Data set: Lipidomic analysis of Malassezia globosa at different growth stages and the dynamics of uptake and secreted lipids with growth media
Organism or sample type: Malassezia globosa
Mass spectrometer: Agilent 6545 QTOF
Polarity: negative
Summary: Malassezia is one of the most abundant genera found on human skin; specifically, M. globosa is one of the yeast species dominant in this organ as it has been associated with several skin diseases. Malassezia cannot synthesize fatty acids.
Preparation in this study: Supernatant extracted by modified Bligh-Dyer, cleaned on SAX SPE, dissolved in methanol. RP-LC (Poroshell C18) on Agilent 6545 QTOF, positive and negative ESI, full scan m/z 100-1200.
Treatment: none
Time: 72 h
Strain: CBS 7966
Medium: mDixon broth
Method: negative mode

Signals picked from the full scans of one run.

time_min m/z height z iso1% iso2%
0.10 202.019 1.5e3 - - -
0.10 203.016 1.4e3 - - -
0.19 249.020 1.0e3 - - -
0.23 174.956 1.1e3 - - -
0.27 153.016 9.7e2 - - -
0.28 219.030 1.0e3 - - -
0.28 132.879 9.2e2 - - -
0.33 146.963 1.0e3 - - -
0.37 202.019 1.4e3 - - -
0.37 175.022 1.4e3 - - -
0.38 203.018 1.1e3 - - -
0.43 339.328 9.4e2 - - -
0.49 160.008 1.1e3 - - -
0.50 153.016 9.6e2 - - -
0.52 201.022 9.9e2 - - -
0.55 983.994 9.6e2 - - -
0.56 116.026 1.3e3 - - -
0.58 177.017 1.5e3 - - -
0.61 220.029 1.0e3 - - -
0.61 179.014 1.3e3 - - -
0.62 1036.997 9.3e2 - - -
0.64 138.860 1.1e3 - - -
0.66 157.872 1.2e3 - - -
0.66 216.934 1.8e3 - - -
0.67 119.025 1.8e3 - - -
0.67 141.021 1.1e3 - - -
0.67 155.874 1.6e3 - - -
0.68 126.905 9.2e2 - - -
0.69 339.201 2.1e3 1 33 -
0.69 488.310 1.1e3 - - -
0.69 106.041 9.9e2 - - -
0.69 218.932 1.4e3 - - -
0.70 116.026 1.4e3 - - -
0.71 520.910 1.1e3 - - -
0.71 140.026 1.1e3 - - -
0.71 137.035 9.7e2 - - -
0.72 107.025 1.7e3 - - -
0.72 489.305 1.6e3 - - -
0.72 120.056 9.7e2 - - -
0.72 158.975 1.3e3 - - -
0.72 115.920 1.1e3 - - -
0.72 132.923 1.1e3 - - -
0.73 115.021 1.0e3 - - -
0.74 160.008 1.1e3 - - -
0.75 134.008 2.1e3 - - -
0.75 153.016 1.5e3 - - -
0.75 114.936 1.4e3 - - -
0.75 178.016 1.4e3 - - -
0.75 176.020 1.1e3 - - -
0.75 161.005 1.0e3 - - -
0.76 179.013 1.3e3 - - -
0.77 130.017 2.0e3 - - -
0.78 487.307 1.6e3 - - -
0.78 271.166 1.6e3 - - -
0.78 497.335 1.5e3 1 27 -
0.79 220.028 1.0e3 - - -
0.82 157.016 1.1e3 - - -
0.82 121.029 1.4e3 - - -
0.83 107.025 1.5e3 - - -
0.84 225.795 1.2e3 - - -
0.85 171.831 1.7e3 - - -
0.87 116.026 1.5e3 - - -
0.87 957.966 1.1e3 - - -
0.89 180.924 1.1e3 - - -
0.89 138.020 1.0e3 - - -
0.89 242.177 1.2e3 - - -
0.92 407.281 1.3e3 - - -
0.95 130.017 1.5e3 - - -
0.95 165.056 1.1e3 - - -
0.99 202.019 1.2e3 - - -
0.99 206.014 9.2e2 - - -
0.99 174.828 1.6e3 - - -
1.00 405.266 2.1e3 1 35 -
1.04 203.017 1.5e3 - - -
1.04 177.017 1.1e3 - - -
1.05 448.307 1.4e3 - - -
1.08 1055.866 1.9e3 - - -
1.09 232.763 1.1e3 - - -
1.09 180.923 1.1e3 - - -
1.09 1057.864 1.1e3 - - -
1.10 221.800 1.5e3 - - -
1.10 138.860 1.1e3 - - -
1.10 209.155 1.4e3 - - -
1.10 225.795 1.2e3 - - -
1.10 134.877 1.0e3 - - -
1.13 221.025 9.4e2 - - -
1.15 107.025 1.4e3 - - -
1.15 201.023 9.8e2 - - -
1.16 130.017 1.6e3 - - -
1.16 179.014 9.2e2 - - -
1.17 223.798 1.7e3 - - -
1.17 121.041 1.1e3 - - -
1.19 1053.869 2.0e3 - - -
1.25 453.288 1.9e3 1 40 -
1.31 218.032 9.1e2 - - -
1.36 109.041 1.6e3 - - -
1.38 134.877 9.6e2 - - -
1.40 157.014 1.0e3 - - -
1.41 220.027 1.1e3 - - -
1.41 177.017 1.2e3 - - -
1.42 135.005 9.4e2 - - -
1.43 167.836 2.0e3 - - -
1.44 116.026 1.4e3 - - -
1.44 223.020 1.1e3 - - -
1.48 249.150 9.4e2 - - -
1.52 146.965 1.1e3 - - -
1.53 134.037 1.1e3 - - -
1.55 221.024 9.6e2 - - -
1.57 157.015 1.1e3 - - -
1.58 116.025 1.8e3 - - -
1.61 106.041 9.9e2 - - -
1.64 176.020 1.3e3 - - -
1.68 155.874 1.3e3 - - -
1.68 132.879 9.2e2 - - -
1.69 127.897 1.2e3 - - -
1.70 157.872 1.4e3 - - -
1.71 121.041 9.6e2 - - -
1.72 180.924 1.1e3 - - -
1.73 105.017 1.1e3 - - -
1.74 221.024 1.4e3 - - -
1.74 248.024 9.6e2 - - -
1.77 107.025 1.3e3 - - -
1.78 130.996 1.1e3 - - -
1.80 109.041 1.5e3 - - -
1.84 157.016 1.0e3 - - -
1.84 264.966 9.5e2 - - -
1.85 105.017 9.3e2 - - -
1.87 391.286 1.7e3 - - -
1.87 175.021 9.8e2 - - -
1.87 437.292 2.0e3 - - -
1.91 104.997 1.0e3 - - -
1.93 221.024 9.6e2 - - -
1.94 146.964 1.6e3 - - -
1.99 107.025 2.2e3 - - -
2.04 435.294 1.1e3 - - -
2.05 176.020 1.3e3 - - -
2.06 157.015 1.3e3 - - -
2.08 249.020 1.1e3 - - -
2.11 179.014 1.2e3 - - -
2.12 160.008 1.0e3 - - -
2.13 315.255 1.3e3 1 31 -
2.14 220.027 1.1e3 - - -
2.15 161.005 1.1e3 - - -
2.16 180.923 1.3e3 - - -
2.16 218.031 9.1e2 - - -
2.25 219.030 1.0e3 - - -
2.29 146.963 9.6e2 - - -
2.31 233.155 1.1e3 - - -
2.35 114.936 1.2e3 - - -
2.35 248.023 9.3e2 - - -
2.38 132.013 2.1e3 - - -
2.40 171.831 1.6e3 - - -
2.42 271.229 2.0e3 - - -
2.42 106.041 1.1e3 - - -
2.43 203.015 1.6e3 - - -
2.48 174.828 1.5e3 - - -
2.49 264.967 9.4e2 - - -
2.50 119.025 1.2e3 - - -
2.50 121.041 1.0e3 - - -
2.50 107.025 1.2e3 - - -
2.51 146.965 1.3e3 - - -
2.51 160.008 1.2e3 - - -
2.52 955.971 1.7e3 - - -
2.56 161.004 9.2e2 - - -
2.61 175.022 1.1e3 - - -
2.61 119.025 1.0e3 - - -
2.66 248.024 1.1e3 - - -
2.67 157.015 1.0e3 - - -
2.67 135.005 9.4e2 - - -
2.70 127.897 1.1e3 - - -
2.70 225.796 1.0e3 - - -
2.70 220.027 1.2e3 - - -
2.72 232.013 1.1e3 - - -
2.75 130.017 2.3e3 - - -
2.76 109.041 1.3e3 - - -
2.79 160.008 9.9e2 - - -
2.80 249.021 9.3e2 - - -
2.82 161.004 1.1e3 - - -
2.88 187.004 1.0e3 - - -
2.89 219.029 9.9e2 - - -
2.89 129.021 9.4e2 - - -
2.93 178.017 1.0e3 - - -
2.96 311.170 1.8e3 - - -
3.03 116.026 1.5e3 - - -
3.03 119.025 1.3e3 - - -
3.05 221.024 1.2e3 - - -
3.08 232.012 1.1e3 - - -
3.09 178.019 9.6e2 - - -
3.09 138.860 1.1e3 - - -
3.09 113.003 9.7e2 - - -
3.11 221.800 1.2e3 - - -
3.12 248.024 1.0e3 - - -
3.13 107.025 1.5e3 - - -
3.14 104.998 1.1e3 - - -
3.18 129.021 9.9e2 - - -
3.19 1053.869 1.1e3 1 34 -
3.26 264.966 1.0e3 - - -
3.27 175.004 1.7e3 - - -
3.29 233.009 9.1e2 - - -
3.31 177.016 1.3e3 - - -
3.33 1053.869 1.2e3 - - -
3.34 293.178 1.1e3 - - -
3.37 249.021 1.1e3 - - -
3.40 138.860 9.1e2 - - -
3.40 218.031 9.7e2 - - -
3.42 114.936 1.2e3 - - -
3.43 983.992 1.0e3 - - -
3.46 130.000 9.3e2 - - -
3.47 182.989 1.3e3 - - -
3.48 957.969 9.3e2 - - -
3.54 175.021 1.5e3 - - -
3.58 249.021 1.1e3 - - -
3.59 119.025 1.2e3 - - -
3.59 805.987 1.3e3 - - -
3.62 218.031 1.1e3 - - -
3.63 109.041 1.2e3 - - -
3.63 175.021 1.1e3 - - -
3.63 233.009 9.2e2 - - -
3.67 247.025 9.4e2 - - -
3.70 161.005 9.4e2 - - -
3.72 167.836 2.1e3 - - -
3.73 312.256 1.6e3 - - -
3.73 149.004 1.1e3 - - -
3.76 221.025 1.2e3 - - -
3.76 147.009 9.3e2 - - -
3.79 248.024 1.1e3 - - -
3.79 249.021 1.2e3 - - -
3.83 207.010 1.1e3 - - -
3.83 119.025 9.9e2 - - -
3.85 161.005 1.1e3 - - -
3.86 107.025 1.4e3 - - -
3.87 105.018 1.4e3 - - -
3.89 130.997 1.6e3 - - -
3.96 179.014 9.9e2 - - -
3.96 176.020 1.2e3 - - -
3.98 155.874 1.4e3 - - -
3.98 221.800 1.3e3 - - -
4.01 104.997 1.0e3 - - -
4.03 113.003 1.0e3 - - -
4.03 182.988 9.4e2 - - -
4.05 121.041 9.9e2 - - -
4.07 161.004 1.6e3 - - -
4.07 175.022 1.3e3 - - -
4.07 106.041 9.6e2 - - -
4.09 246.026 9.9e2 - - -
4.10 116.026 1.5e3 - - -
4.15 221.024 9.7e2 - - -
4.16 130.996 1.4e3 - - -
4.21 233.009 1.3e3 - - -
4.23 177.017 1.2e3 - - -
4.24 179.014 1.0e3 - - -
4.25 116.025 1.3e3 - - -
4.26 107.025 1.4e3 - - -
4.26 297.244 1.2e3 1 33 -
4.28 130.997 1.8e3 - - -
4.28 220.027 1.3e3 - - -
4.29 201.023 1.1e3 - - -
4.30 247.025 1.1e3 - - -
4.33 129.021 1.1e3 - - -
4.36 146.908 1.1e3 - - -
4.37 221.023 1.2e3 - - -
4.37 138.860 9.7e2 - - -
4.41 161.004 9.6e2 - - -
4.45 518.371 1.0e3 - - -
4.45 297.245 9.7e2 - - -
4.45 221.024 9.7e2 - - -
4.47 271.228 1.4e3 - - -
4.48 293.178 1.1e3 - - -
4.49 130.996 1.8e3 - - -
4.50 104.997 1.1e3 - - -
4.50 284.268 9.3e2 - - -
4.52 175.022 1.3e3 - - -
4.52 119.025 1.2e3 - - -
4.52 190.020 9.9e2 - - -
4.52 983.992 9.6e2 - - -
4.53 146.013 1.0e3 - - -
4.56 121.041 1.0e3 - - -
4.57 155.874 1.3e3 - - -
4.57 158.036 1.1e3 - - -
4.65 249.021 1.4e3 - - -
4.68 105.017 1.0e3 - - -
4.69 220.027 1.3e3 - - -
4.71 178.017 1.0e3 - - -
4.74 297.245 1.4e3 - - -
4.75 225.796 9.8e2 - - -
4.79 171.832 1.7e3 - - -
4.79 246.026 1.1e3 - - -
4.79 114.936 1.0e3 - - -
4.80 174.007 1.4e3 - - -
4.82 182.989 1.4e3 - - -
4.82 247.025 1.1e3 - - -
4.84 219.029 1.3e3 - - -
4.85 130.000 1.2e3 - - -
4.92 107.025 1.3e3 - - -
4.92 146.966 9.2e2 - - -
4.97 187.003 1.1e3 - - -
4.98 129.021 1.3e3 - - -
4.98 262.039 9.1e2 - - -
5.00 161.004 1.1e3 - - -
5.00 247.024 9.7e2 - - -
5.01 115.921 1.0e3 - - -
5.02 233.011 1.1e3 - - -
5.03 149.005 1.0e3 - - -
5.06 174.007 1.2e3 - - -
5.07 247.023 1.2e3 - - -
5.08 180.924 1.2e3 - - -
5.10 223.028 1.2e3 - - -
5.15 219.028 1.1e3 - - -
5.15 103.002 9.2e2 - - -
5.16 233.009 1.1e3 - - -
5.18 109.041 1.5e3 - - -
5.18 247.024 1.2e3 - - -
5.22 955.971 1.9e3 - - -
5.22 167.836 1.5e3 - - -
5.23 112.007 1.1e3 - - -
5.23 119.025 1.2e3 - - -
5.25 171.832 1.3e3 - - -
5.26 130.000 1.2e3 - - -
5.26 232.013 1.0e3 - - -
5.26 293.179 9.7e2 - - -
5.27 190.019 1.2e3 - - -
5.29 176.020 1.2e3 - - -
5.29 146.012 1.1e3 - - -
5.31 103.002 9.6e2 - - -
5.32 174.828 1.5e3 - - -
5.35 201.022 1.4e3 - - -
5.37 163.907 1.0e3 - - -
5.41 234.026 1.0e3 - - -
5.42 146.965 9.5e2 - - -
5.43 104.998 9.3e2 - - -
5.47 121.041 9.9e2 - - -
5.47 161.004 9.6e2 - - -
5.51 277.218 1.7e3 - - -
5.53 221.024 1.4e3 - - -
5.55 245.030 9.1e2 - - -
5.56 233.008 1.3e3 - - -
5.57 1055.867 9.6e2 - - -
5.59 983.994 1.0e3 - - -
5.61 186.007 9.2e2 - - -
5.62 149.004 9.3e2 - - -
5.66 106.041 1.1e3 - - -
5.66 129.021 1.2e3 - - -
5.67 146.965 9.6e2 - - -
5.70 130.000 1.2e3 - - -
5.71 220.028 1.6e3 - - -
5.73 232.013 1.2e3 - - -
5.74 146.012 1.0e3 - - -
5.75 177.018 1.0e3 - - -
5.76 114.936 9.7e2 - - -
5.76 311.170 2.1e3 - - -
5.78 293.179 1.1e3 - - -
5.78 174.024 1.2e3 - - -
5.78 387.220 1.0e3 - - -
5.79 105.017 1.4e3 - - -
5.81 219.029 1.6e3 - - -
5.88 174.006 2.0e3 - - -
5.92 177.016 1.1e3 - - -
5.93 107.025 1.3e3 - - -
5.93 171.832 1.1e3 - - -
5.94 190.019 1.1e3 - - -
5.94 221.800 1.0e3 - - -
5.97 201.023 1.6e3 - - -
5.97 218.032 1.4e3 - - -
5.97 156.014 1.3e3 - - -
5.99 247.024 1.3e3 - - -
6.01 129.021 1.5e3 - - -
6.02 248.024 1.8e3 - - -
6.03 245.029 9.3e2 - - -
6.04 146.965 1.1e3 - - -
6.06 221.025 1.3e3 - - -
6.07 230.014 9.6e2 - - -
6.11 160.009 1.1e3 - - -
6.14 132.013 1.3e3 - - -
6.16 186.007 1.3e3 - - -
6.16 109.041 1.2e3 - - -
6.18 235.023 1.0e3 - - -
6.19 219.029 1.8e3 - - -
6.21 174.828 1.7e3 - - -
6.27 207.010 1.1e3 - - -
6.29 160.008 9.4e2 - - -
6.30 175.020 1.5e3 - - -
6.30 193.011 9.4e2 - - -
6.31 246.026 1.4e3 - - -
6.31 206.014 1.3e3 - - -
6.32 187.004 2.0e3 - - -
6.32 247.025 1.4e3 - - -
6.32 107.025 1.0e3 - - -
6.33 191.016 1.3e3 - - -
6.34 221.024 1.1e3 - - -
6.34 119.025 1.3e3 - - -
6.37 175.004 2.3e3 - - -
6.37 249.021 1.7e3 - - -
6.37 128.999 9.5e2 - - -
6.38 161.004 9.1e2 - - -
6.39 233.009 1.8e3 - - -
6.41 121.041 9.9e2 - - -
6.41 255.234 9.8e2 - - -
6.42 297.153 1.0e3 - - -
6.42 139.007 1.0e3 - - -
6.43 239.060 1.7e3 - - -
